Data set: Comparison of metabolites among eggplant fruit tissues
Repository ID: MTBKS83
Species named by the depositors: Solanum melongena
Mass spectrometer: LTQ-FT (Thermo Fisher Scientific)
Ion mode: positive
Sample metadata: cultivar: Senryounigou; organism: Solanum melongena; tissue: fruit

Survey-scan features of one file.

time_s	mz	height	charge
1027	374.145	1.9e3	-
1027	1102.614	1.1e3	-
1027	810.827	9.6e2	-
1029	810.873	1.8e3	2
1029	1123.676	1.5e3	-
1034	1190.384	1.5e3	-
1034	376.019	1.4e3	-
1039	379.039	2.6e3	-
1039	1271.333	2.5e3	-
1039	828.795	2.4e3	-
1039	691.331	2.3e3	-
1039	691.164	2.0e3	-
1039	304.641	1.1e3	-
1041	828.995	1.9e3	-
1041	829.425	7.9e2	-
1044	829.597	2.8e3	-
1044	900.214	2.1e3	-
1044	900.416	2.1e3	-
1046	376.028	2.3e3	-
1046	376.048	1.2e3	-
1046	1101.573	1.1e3	-
1048	378.040	2.7e3	-
1048	177.544	2.0e3	-
1048	811.352	7.9e2	-
1051	726.173	2.4e3	-
1051	378.016	2.0e3	-
1053	355.124	3.0e3	-
1053	406.165	2.2e3	-
1053	355.060	2.0e3	-
1053	249.206	2.0e3	-
1053	355.139	1.5e3	-
1053	378.029	1.4e3	-
1055	400.160	3.4e3	-
1055	177.553	3.3e3	-
1055	178.050	2.4e3	-
1055	118.366	2.2e3	-
1055	1494.852	2.2e3	-
1055	118.366	2.1e3	-
1055	372.110	2.1e3	-
1055	118.365	1.8e3	-
